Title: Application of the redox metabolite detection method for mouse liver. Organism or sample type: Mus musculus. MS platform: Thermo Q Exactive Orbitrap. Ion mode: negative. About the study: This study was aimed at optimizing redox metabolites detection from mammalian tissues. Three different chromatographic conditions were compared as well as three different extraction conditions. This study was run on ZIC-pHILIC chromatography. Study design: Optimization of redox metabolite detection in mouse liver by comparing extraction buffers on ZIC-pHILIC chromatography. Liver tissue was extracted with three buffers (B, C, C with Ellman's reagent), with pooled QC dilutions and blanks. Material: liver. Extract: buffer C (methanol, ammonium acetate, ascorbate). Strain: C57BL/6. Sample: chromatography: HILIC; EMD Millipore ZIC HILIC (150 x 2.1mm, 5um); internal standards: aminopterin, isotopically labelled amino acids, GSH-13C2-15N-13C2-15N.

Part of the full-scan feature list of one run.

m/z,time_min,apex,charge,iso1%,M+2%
579.812,19.64,5.5e4,-,-,-
895.373,19.64,5.3e4,-,-,-
503.824,19.64,5.2e4,-,-,-
683.443,19.64,4.3e4,-,-,-
983.677,19.64,4.2e4,-,-,-
484.851,19.64,3.4e4,-,-,-
779.736,19.64,3.0e4,-,-,-
578.814,19.64,2.9e4,-,-,-
845.229,19.64,2.7e4,-,-,-
836.057,19.64,2.6e4,-,-,-
145.087,19.64,2.5e4,-,-,-
601.799,19.64,2.5e4,-,-,-
878.214,19.64,2.4e4,2,97,-
336.900,19.64,2.2e4,-,-,-
401.871,19.66,7.7e4,-,-,-
950.693,19.66,7.4e4,-,-,-
860.052,19.66,7.2e4,-,-,-
613.301,19.66,4.1e4,-,-,-
134.047,19.66,3.9e4,-,-,-
230.936,19.66,3.2e4,-,-,-
295.907,19.66,2.9e4,-,-,-
102.990,19.66,2.6e4,-,-,-
154.087,19.66,2.5e4,-,-,-
924.678,19.66,2.3e4,-,-,-
898.210,19.66,2.2e4,-,-,-
277.145,19.66,2.1e4,-,-,-
348.388,19.69,6.5e4,-,-,-
200.958,19.69,5.9e4,-,-,-
758.759,19.69,4.8e4,-,-,-
666.282,19.69,4.3e4,-,-,-
176.028,19.69,4.1e4,-,-,-
272.922,19.69,3.7e4,-,-,-
719.266,19.69,3.2e4,-,-,-
684.781,19.69,3.0e4,-,-,-
732.095,19.69,2.9e4,-,-,-
966.017,19.69,2.7e4,-,-,-
114.020,19.69,2.5e4,-,-,-
232.925,19.69,2.2e4,-,-,-
127.015,19.69,2.1e4,-,-,-
686.781,19.69,2.1e4,-,-,-
652.791,19.71,7.6e4,-,-,-
96.988,19.71,9.5e4,-,-,-
754.087,19.71,5.3e4,-,-,-
682.771,19.71,4.3e4,-,-,-
739.262,19.71,4.0e4,-,-,-
772.250,19.71,3.4e4,-,-,-
204.971,19.71,2.6e4,-,-,-
438.865,19.71,2.5e4,-,-,-
207.953,19.71,2.1e4,-,-,-
598.810,19.71,2.0e4,-,-,-
560.317,19.73,2.8e4,2,89,-
166.957,19.74,1.8e5,-,-,-
877.713,19.74,9.8e4,-,-,-
838.062,19.74,6.3e4,-,-,-
609.790,19.74,4.7e4,-,-,-
768.739,19.74,4.2e4,-,-,-
719.767,19.74,3.4e4,-,-,-
333.899,19.74,2.8e4,-,-,-
666.783,19.74,2.6e4,-,-,-
125.024,19.74,2.6e4,-,-,-
153.092,19.74,2.5e4,-,-,-
83.014,19.74,2.3e4,-,-,-
685.779,19.76,2.0e5,-,-,-
738.760,19.76,1.8e5,-,-,-
771.748,19.76,1.7e5,1,14,-
559.816,19.76,1.7e5,-,-,-
897.709,19.76,1.2e5,-,-,-
791.744,19.76,1.2e5,-,-,-
908.708,19.76,6.6e4,-,-,-
386.881,19.76,6.2e4,-,-,-
229.935,19.76,4.6e4,-,-,-
613.802,19.76,4.3e4,-,-,-
788.737,19.76,3.8e4,-,-,-
348.888,19.76,3.8e4,-,-,-
825.231,19.76,3.2e4,-,-,-
944.027,19.76,3.1e4,-,-,-
93.001,19.76,2.7e4,-,-,-
384.876,19.76,2.4e4,-,-,-
737.762,19.76,2.4e4,-,-,-
662.772,19.78,3.8e4,-,-,-
844.728,19.79,1.2e5,1,16,-
401.370,19.79,7.0e4,-,-,-
453.850,19.79,6.4e4,-,-,-
134.986,19.79,5.3e4,-,-,-
335.900,19.79,5.0e4,-,-,-
802.740,19.79,4.9e4,-,-,-
864.724,19.79,4.6e4,-,-,-
686.280,19.79,4.0e4,-,-,-
821.721,19.79,4.0e4,1,71,-
970.687,19.79,3.5e4,-,-,-
852.716,19.79,3.4e4,-,-,-
171.961,19.79,3.3e4,-,-,-
402.873,19.79,2.5e4,-,-,-
633.797,19.79,2.4e4,-,-,-
874.704,19.79,2.3e4,-,-,-
96.978,19.81,5.6e4,-,-,-
221.182,19.81,2.1e4,-,-,-
526.828,19.83,3.3e4,-,-,-
841.718,19.84,3.6e4,-,-,-
799.730,19.84,3.6e4,-,-,-
